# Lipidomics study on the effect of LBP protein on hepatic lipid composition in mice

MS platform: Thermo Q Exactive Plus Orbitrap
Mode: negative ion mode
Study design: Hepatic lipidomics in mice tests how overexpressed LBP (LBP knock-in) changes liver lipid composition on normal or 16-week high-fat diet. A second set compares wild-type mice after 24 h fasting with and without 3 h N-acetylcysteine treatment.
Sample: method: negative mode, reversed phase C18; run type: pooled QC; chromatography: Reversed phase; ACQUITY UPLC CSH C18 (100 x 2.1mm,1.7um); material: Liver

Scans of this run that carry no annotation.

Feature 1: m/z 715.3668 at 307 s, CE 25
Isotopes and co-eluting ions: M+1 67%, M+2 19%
100.9323 / 12
115.9197 / 100
143.9451 / 2
148.1307 / 2
151.0786 / 3
157.0687 / 3
158.9746 / 81
165.1728 / 3
301.2153 / 7
409.1442 / 3

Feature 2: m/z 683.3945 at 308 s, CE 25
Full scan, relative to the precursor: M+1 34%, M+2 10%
110.9382 / 4
112.9845 / 100
126.9040 / 12
139.0058 / 10
181.0565 / 4
193.9808 / 4
680.5752 / 4

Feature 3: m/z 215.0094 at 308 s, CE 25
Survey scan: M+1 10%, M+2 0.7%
214.9608 / 1
214.9702 / 1
215.0092 / 100
215.0586 / 1
215.1280 / 1

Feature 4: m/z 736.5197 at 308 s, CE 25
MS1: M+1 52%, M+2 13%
134.0003 / 1
184.1256 / 1
184.1415 / 1
301.2167 / 1
736.5190 / 100

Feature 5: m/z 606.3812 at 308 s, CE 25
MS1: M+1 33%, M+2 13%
110.9283 / 2
188.2428 / 2
218.1432 / 2
220.0288 / 4
265.7774 / 2
277.1223 / 10
278.1249 / 4
422.0458 / 2
454.2233 / 2
606.3834 / 100

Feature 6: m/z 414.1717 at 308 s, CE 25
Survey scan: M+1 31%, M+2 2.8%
76.8930 / 8
99.9246 / 61
115.9197 / 65
116.9280 / 17
138.0608 / 8
144.9226 / 28
369.1740 / 100
387.1181 / 8

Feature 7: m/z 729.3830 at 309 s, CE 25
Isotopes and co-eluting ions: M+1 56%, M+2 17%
99.9247 / 3
100.9326 / 9
115.9196 / 100
158.9746 / 95
301.2282 / 4

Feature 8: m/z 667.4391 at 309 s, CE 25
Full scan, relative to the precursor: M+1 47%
100.9325 / 11
115.9197 / 94
158.9744 / 100
255.2296 / 16
259.7769 / 9
422.4152 / 9
433.1520 / 9

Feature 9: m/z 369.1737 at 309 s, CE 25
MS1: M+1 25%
99.9246 / 5
100.9327 / 1
115.9199 / 5
116.9275 / 20
164.9265 / 2
245.2299 / 1
301.2281 / 2
325.1835 / 2
339.1629 / 1
357.1719 / 3
369.1736 / 100

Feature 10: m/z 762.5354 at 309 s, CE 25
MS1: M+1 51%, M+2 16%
84.7252 / 4
190.6278 / 1
327.2335 / 1
762.5344 / 100

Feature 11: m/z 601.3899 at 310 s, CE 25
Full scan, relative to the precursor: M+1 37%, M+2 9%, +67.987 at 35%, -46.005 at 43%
144.8927 / 14
163.9689 / 14
268.1363 / 12
277.1224 / 100
295.2639 / 27
301.2177 / 19
357.2333 / 12
465.3466 / 19

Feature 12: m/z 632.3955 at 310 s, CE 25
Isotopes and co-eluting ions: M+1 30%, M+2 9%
85.0123 / 80
138.0523 / 76
168.0415 / 93
195.2452 / 100
205.9029 / 87
301.2187 / 94
357.1081 / 91
535.0510 / 96

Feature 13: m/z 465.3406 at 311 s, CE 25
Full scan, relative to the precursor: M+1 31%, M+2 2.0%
116.3324 / 1
192.9288 / 1
465.3419 / 100

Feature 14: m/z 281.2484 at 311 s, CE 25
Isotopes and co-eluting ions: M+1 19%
150.0995 / 1
229.0420 / 1
281.2482 / 100

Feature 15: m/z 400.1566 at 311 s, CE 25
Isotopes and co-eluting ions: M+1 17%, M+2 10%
99.9249 / 100
110.9395 / 20
115.9197 / 67
116.9277 / 33
137.9850 / 16
144.9005 / 19
144.9224 / 31
301.2371 / 20
320.6696 / 18
355.1570 / 100
361.2914 / 18

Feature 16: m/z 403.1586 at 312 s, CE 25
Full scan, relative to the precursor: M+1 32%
99.9246 / 69
115.9200 / 54
116.9275 / 46
266.0281 / 18
365.3150 / 15
403.1582 / 100

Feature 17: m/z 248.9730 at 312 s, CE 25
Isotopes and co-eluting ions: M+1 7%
112.9845 / 5
154.9728 / 1
248.9728 / 100

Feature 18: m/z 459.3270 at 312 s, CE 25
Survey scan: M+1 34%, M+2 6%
110.9338 / 1
174.9558 / 1
228.1342 / 1
291.8043 / 1
301.2346 / 1
312.6908 / 1
340.8528 / 1
357.9210 / 1
416.9868 / 1
427.1392 / 2
459.3267 / 100

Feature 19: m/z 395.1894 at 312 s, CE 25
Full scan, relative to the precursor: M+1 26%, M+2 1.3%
93.9333 / 1
99.9247 / 7
115.9196 / 5
116.9275 / 20
144.8854 / 1
174.9551 / 2
190.9271 / 2
217.2583 / 1
301.2252 / 1
351.1983 / 2
365.1776 / 2
383.1878 / 3
391.1626 / 1
395.1894 / 100

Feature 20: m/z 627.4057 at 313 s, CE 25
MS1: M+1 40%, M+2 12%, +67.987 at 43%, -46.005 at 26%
78.2535 / 20
83.8362 / 23
90.8341 / 22
98.2683 / 28
126.2201 / 25
136.1878 / 22
277.1216 / 100
301.2265 / 38
321.2796 / 42

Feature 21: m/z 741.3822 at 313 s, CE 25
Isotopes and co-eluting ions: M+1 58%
99.9248 / 3
100.9324 / 9
115.9197 / 100
144.8934 / 3
158.9745 / 89
196.1161 / 3
226.8506 / 7
301.2131 / 6
371.3129 / 3

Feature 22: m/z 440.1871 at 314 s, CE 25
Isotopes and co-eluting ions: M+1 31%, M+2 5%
99.9245 / 77
112.9853 / 13
115.9197 / 85
144.9223 / 38
301.2126 / 24
301.2456 / 15
395.1892 / 100

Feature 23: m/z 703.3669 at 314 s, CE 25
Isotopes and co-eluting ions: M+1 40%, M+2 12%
100.9328 / 8
115.9196 / 100
116.9269 / 4
158.9747 / 92
301.2443 / 9
365.9544 / 4
508.5635 / 5
611.9714 / 4
652.7562 / 5

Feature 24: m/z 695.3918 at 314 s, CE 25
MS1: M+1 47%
112.9846 / 100
121.0825 / 5
181.9815 / 5
301.2131 / 15

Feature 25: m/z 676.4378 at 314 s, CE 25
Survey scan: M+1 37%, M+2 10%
110.1376 / 11
112.9844 / 12
116.9274 / 16
220.0207 / 13
227.1703 / 26
227.1925 / 15
301.2045 / 19
301.2391 / 16
316.0765 / 12
381.1750 / 85
395.1911 / 100
669.3417 / 13

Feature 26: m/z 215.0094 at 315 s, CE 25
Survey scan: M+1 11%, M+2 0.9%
214.9601 / 1
215.0092 / 100
215.0481 / 1
215.0576 / 1
215.1273 / 1

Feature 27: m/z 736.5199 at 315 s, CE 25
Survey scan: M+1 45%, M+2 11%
128.9565 / 1
144.8986 / 1
178.1321 / 1
184.1246 / 1
301.2297 / 1
342.9350 / 1
736.5195 / 100

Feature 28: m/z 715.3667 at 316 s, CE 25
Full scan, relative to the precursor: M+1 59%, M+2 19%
100.9323 / 10
115.9196 / 100
158.9743 / 88
197.2152 / 6
546.4239 / 6

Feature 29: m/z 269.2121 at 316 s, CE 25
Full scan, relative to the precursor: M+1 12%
186.8208 / 3
269.2123 / 100

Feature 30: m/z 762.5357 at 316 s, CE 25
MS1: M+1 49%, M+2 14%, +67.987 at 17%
84.7255 / 3
84.7305 / 2
119.7592 / 1
189.4234 / 1
190.6296 / 2
190.6466 / 1
230.4399 / 1
301.2365 / 1
327.2339 / 1
762.5344 / 100

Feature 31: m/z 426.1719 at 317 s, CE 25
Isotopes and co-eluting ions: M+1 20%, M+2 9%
82.8872 / 18
99.9246 / 72
104.8906 / 16
105.9568 / 14
115.9196 / 92
116.9280 / 22
128.1521 / 14
144.9229 / 32
301.2165 / 47
369.2388 / 39
381.1721 / 100
411.3848 / 19

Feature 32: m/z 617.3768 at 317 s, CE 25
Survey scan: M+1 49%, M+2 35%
111.1427 / 13
144.8904 / 14
168.2205 / 14
234.2824 / 12
277.0935 / 17
277.1222 / 100
301.2244 / 40
430.4008 / 13
506.6682 / 17
581.4099 / 21
617.3696 / 19

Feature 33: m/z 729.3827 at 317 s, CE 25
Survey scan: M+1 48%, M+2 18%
115.9197 / 99
158.9747 / 100
182.1241 / 6
201.8195 / 7
218.1791 / 6
266.2832 / 8
301.2181 / 11
377.8155 / 6
396.1908 / 7
454.4177 / 6

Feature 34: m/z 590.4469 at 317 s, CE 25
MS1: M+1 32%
79.8704 / 2
216.7817 / 1
227.2540 / 4
262.2917 / 2
301.2192 / 2
377.1532 / 2
392.2470 / 1
504.2582 / 2
590.4461 / 100

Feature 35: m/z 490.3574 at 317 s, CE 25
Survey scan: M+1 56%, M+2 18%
168.0402 / 2
231.1089 / 2
231.8975 / 2
425.8347 / 2
490.3573 / 100

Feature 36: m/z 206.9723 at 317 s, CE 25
118.9917 / 14
121.0288 / 4
135.0438 / 4
144.8872 / 4
161.0441 / 4
162.9820 / 100
163.0757 / 5
163.1115 / 4
164.8947 / 4
206.9719 / 43

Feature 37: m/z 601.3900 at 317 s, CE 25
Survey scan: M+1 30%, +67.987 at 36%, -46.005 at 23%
98.8631 / 83
144.8778 / 96
234.9228 / 83
277.1215 / 100
291.1130 / 94

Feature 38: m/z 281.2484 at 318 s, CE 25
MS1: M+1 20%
170.1876 / 1
281.2482 / 100

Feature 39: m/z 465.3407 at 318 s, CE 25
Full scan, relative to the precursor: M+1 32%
96.9589 / 2
110.9395 / 1
130.9378 / 1
301.1968 / 1
301.2332 / 3
465.3446 / 100

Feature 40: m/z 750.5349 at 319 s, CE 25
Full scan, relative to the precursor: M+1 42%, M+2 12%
228.0592 / 3
228.0808 / 3
252.1884 / 2
301.2156 / 3
337.7954 / 2
364.3555 / 2
371.4536 / 2
505.3958 / 2
627.7749 / 2
750.5342 / 100

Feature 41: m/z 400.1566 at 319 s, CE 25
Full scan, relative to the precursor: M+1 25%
99.9243 / 79
115.9200 / 80
116.9274 / 20
142.8741 / 18
144.9222 / 38
227.2054 / 25
227.2274 / 35
301.2164 / 24
331.7206 / 17
355.1569 / 100

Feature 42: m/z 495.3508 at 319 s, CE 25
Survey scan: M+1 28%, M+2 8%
121.8398 / 3
137.8179 / 3
170.8793 / 3
301.2117 / 4
315.0925 / 3
495.3514 / 100

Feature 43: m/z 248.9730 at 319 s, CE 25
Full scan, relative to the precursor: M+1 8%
112.9846 / 5
154.9725 / 1
248.9728 / 100

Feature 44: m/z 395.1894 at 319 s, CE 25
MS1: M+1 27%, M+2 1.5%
99.9246 / 7
111.9417 / 1
115.9196 / 6
116.9275 / 20
174.9550 / 3
190.9275 / 2
301.2286 / 2
326.9608 / 1
352.3335 / 1
365.1789 / 2
383.1895 / 3
395.1896 / 100

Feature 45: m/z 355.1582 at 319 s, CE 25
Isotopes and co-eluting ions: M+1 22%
77.9596 / 1
83.0093 / 1
99.9247 / 7
104.8516 / 1
113.0809 / 1
115.9195 / 7
116.9275 / 26
117.9355 / 2
146.1220 / 1
229.2542 / 2
229.2767 / 1
311.1691 / 3
343.1567 / 4
355.1579 / 100

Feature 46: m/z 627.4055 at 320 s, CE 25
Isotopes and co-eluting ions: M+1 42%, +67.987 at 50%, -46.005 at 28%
110.9348 / 16
182.1872 / 17
244.8314 / 18
277.1229 / 100
301.2143 / 23
321.2784 / 19

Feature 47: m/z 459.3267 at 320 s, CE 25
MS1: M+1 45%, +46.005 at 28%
77.2876 / 4
98.2715 / 5
108.7903 / 4
137.5229 / 4
151.3481 / 4
180.6124 / 4
229.7959 / 5
331.4711 / 5
427.1369 / 10
459.3266 / 100

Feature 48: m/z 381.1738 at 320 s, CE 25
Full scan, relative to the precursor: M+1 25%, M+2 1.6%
99.9248 / 9
100.9249 / 1
100.9322 / 1
115.9196 / 6
116.9274 / 21
226.9284 / 2
301.2293 / 2
337.1825 / 2
351.1646 / 1
369.1729 / 3
381.1736 / 100

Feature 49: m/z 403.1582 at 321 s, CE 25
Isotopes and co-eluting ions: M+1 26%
99.9246 / 100
115.9197 / 34
116.9277 / 55
154.9328 / 22
198.9230 / 15
227.9631 / 38
248.1730 / 14
301.2088 / 14
301.2491 / 13
385.1496 / 14
403.1576 / 92

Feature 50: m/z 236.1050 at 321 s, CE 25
87.9240 / 8
103.9190 / 22
168.0269 / 42
192.1139 / 7
231.2260 / 7
231.9108 / 7
236.1056 / 100

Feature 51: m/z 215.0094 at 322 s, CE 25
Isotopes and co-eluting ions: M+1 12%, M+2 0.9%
214.9601 / 1
215.0091 / 100
215.0479 / 1
215.0584 / 1
215.0719 / 1
215.1275 / 1

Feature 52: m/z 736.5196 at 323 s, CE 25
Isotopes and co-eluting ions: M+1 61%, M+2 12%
94.0163 / 1
110.9335 / 2
110.9412 / 2
168.0478 / 2
227.1833 / 4
301.2391 / 2
338.6970 / 2
394.0456 / 2
507.5151 / 2
608.0084 / 2
627.1804 / 2
736.5193 / 100

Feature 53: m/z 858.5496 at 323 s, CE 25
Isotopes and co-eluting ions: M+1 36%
190.2011 / 23
255.2326 / 66
301.2032 / 55
439.2628 / 29
798.5258 / 100
853.3849 / 36

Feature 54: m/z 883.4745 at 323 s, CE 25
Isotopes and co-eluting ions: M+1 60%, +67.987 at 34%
110.9336 / 40
200.0110 / 35
211.9314 / 39
252.0632 / 35
277.2174 / 100
327.2282 / 51
654.9948 / 37
768.6025 / 40
815.4856 / 81
823.5269 / 60

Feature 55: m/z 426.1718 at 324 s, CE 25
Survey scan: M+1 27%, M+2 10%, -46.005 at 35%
86.0701 / 15
87.0819 / 13
99.9248 / 65
115.9195 / 71
116.9273 / 24
144.8951 / 14
144.9227 / 38
301.2292 / 20
381.1715 / 100

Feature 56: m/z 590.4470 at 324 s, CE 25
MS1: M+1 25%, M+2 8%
115.1522 / 3
177.9360 / 3
227.1449 / 7
233.0424 / 4
301.2108 / 6
345.2086 / 4
350.2370 / 5
467.4063 / 3
530.3207 / 3
590.4459 / 100

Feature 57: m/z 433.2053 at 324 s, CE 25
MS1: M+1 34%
99.9247 / 17
115.9198 / 18
116.9273 / 20
186.9291 / 12
301.2202 / 15
429.1729 / 13
433.2031 / 100

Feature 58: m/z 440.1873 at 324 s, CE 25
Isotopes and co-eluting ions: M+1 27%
99.9244 / 56
174.0077 / 31
212.8485 / 36
301.2153 / 100

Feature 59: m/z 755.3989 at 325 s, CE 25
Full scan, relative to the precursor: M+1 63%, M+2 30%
100.9326 / 13
115.9196 / 100
146.1653 / 7
158.9743 / 90
168.8268 / 8
301.2212 / 29
345.6941 / 8
568.4819 / 9

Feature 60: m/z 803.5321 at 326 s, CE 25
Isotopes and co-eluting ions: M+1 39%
75.8960 / 9
85.0284 / 16
113.0232 / 88
175.0247 / 28
255.2328 / 10
279.2341 / 27
280.2352 / 16
301.2354 / 22
627.4996 / 100
743.5437 / 19
745.7728 / 9
803.5323 / 51

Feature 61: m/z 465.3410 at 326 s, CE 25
155.0370 / 6
208.9813 / 6
236.2123 / 6
287.0401 / 7
336.9948 / 8
453.7245 / 6
465.3393 / 100

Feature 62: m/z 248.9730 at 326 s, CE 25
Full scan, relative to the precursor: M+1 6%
112.9845 / 4
154.9724 / 1
248.9727 / 100

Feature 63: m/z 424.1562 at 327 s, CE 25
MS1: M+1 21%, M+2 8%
99.9249 / 78
115.9196 / 84
116.9277 / 28
176.8559 / 22
228.0604 / 35
228.0827 / 38
305.3531 / 26
379.1583 / 100
384.1982 / 24
